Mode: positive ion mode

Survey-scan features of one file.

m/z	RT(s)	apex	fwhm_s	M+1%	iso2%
407.328	958	4.1e1	12	-	-
509.482	958	3.3e1	5	-	-
339.288	958	2.8e1	3	-	-
746.740	958	2.4e1	8	-	-
685.644	958	2.3e1	5	-	-
129.987	958	1.8e1	8	-	-
711.673	958	1.8e1	4	-	-
619.438	958	1.8e1	8	-	-
546.504	959	5.8e1	8	52	-
587.537	959	4.6e1	11	-	-
512.515	959	7.3e1	14	-	-
614.562	959	6.5e1	11	-	-
658.627	959	5.9e1	5	-	-
619.584	959	4.9e1	5	-	-
558.497	959	3.2e1	4	-	-
643.590	959	3.2e1	5	-	-
742.731	959	1.5e1	6	-	-
638.655	960	7.2e1	4	-	-
581.578	960	7.2e1	10	-	-
656.612	960	4.9e1	5	-	-
706.705	960	4.6e1	7	-	-
686.646	960	4.5e1	5	-	-
679.680	960	3.7e1	8	-	-
223.993	960	2.6e1	6	-	-
726.677	960	1.9e1	3	-	-
545.494	960	1.7e1	4	-	-
664.667	960	6.8e1	12	-	-
690.690	960	5.6e1	6	-	-
563.528	960	5.5e1	16	-	-
642.600	960	5.4e1	18	-	-
603.558	960	5.2e1	8	-	-
494.468	960	4.5e1	7	-	-
146.983	960	4.0e1	23	-	-
710.666	960	2.4e1	4	-	-
701.669	960	2.2e1	7	-	-
250.176	960	1.7e1	2	-	-
555.565	961	5.7e1	14	-	-
583.603	961	5.2e1	4	-	-
140.997	961	5.0e1	8	-	-
631.594	961	4.6e1	14	-	-
513.513	961	3.1e1	7	-	-
559.508	961	2.7e1	5	-	-
571.488	961	2.5e1	4	-	-
497.484	961	2.4e1	5	-	-
687.636	961	2.2e1	4	-	-
754.714	961	1.2e1	4	-	-
623.610	961	6.0e1	5	-	-
637.631	961	5.8e1	4	-	-
688.681	961	4.9e1	4	-	-
397.299	961	4.7e1	9	-	-
703.681	961	2.4e1	4	-	-
557.470	961	1.6e1	5	-	-
543.472	961	1.3e1	5	-	-
591.563	962	6.0e1	14	-	-
732.725	962	2.5e1	6	-	-
529.254	962	2.3e1	4	-	-
306.892	962	1.2e1	7	-	-
656.607	962	5.7e1	7	-	-
506.471	962	5.4e1	7	-	-
716.692	962	3.5e1	9	-	-
495.464	962	2.2e1	4	-	-
670.626	963	4.3e1	9	-	-
521.485	963	2.8e1	13	-	-
441.326	963	2.6e1	3	-	-
470.463	963	2.5e1	3	-	-
498.893	963	2.2e1	6	-	-
752.711	963	1.7e1	6	-	-
748.754	963	1.7e1	4	-	-
674.646	964	6.8e1	13	-	-
605.580	964	6.3e1	12	-	-
621.603	964	6.3e1	12	-	-
740.697	964	2.0e1	3	-	-
110.021	964	1.5e1	3	-	-
784.746	964	1.2e1	6	-	-
638.652	964	7.3e1	12	55	-
146.981	964	5.1e1	18	-	-
603.566	964	4.3e1	4	-	-
631.603	964	4.1e1	4	-	-
509.491	964	2.8e1	9	-	-
362.929	964	2.8e1	11	-	-
714.683	964	2.6e1	6	-	-
627.539	964	2.1e1	5	-	-
496.480	965	5.9e1	3	-	-
628.574	965	5.9e1	8	-	-
600.550	965	5.5e1	16	-	-
642.589	965	5.1e1	3	-	-
556.564	965	4.6e1	4	-	-
482.461	965	4.5e1	7	-	-
625.641	965	3.5e1	3	-	-
369.298	965	1.7e1	3	-	-
481.447	965	1.4e1	6	-	-
414.270	965	1.1e1	3	-	-
664.674	965	6.7e1	6	-	-
577.547	965	6.7e1	13	-	-
569.585	965	5.0e1	6	-	-
670.614	965	4.5e1	6	-	-
645.606	965	4.4e1	5	-	-
413.281	965	3.2e1	4	-	-
511.499	965	3.0e1	7	-	-
671.633	965	2.4e1	11	-	-
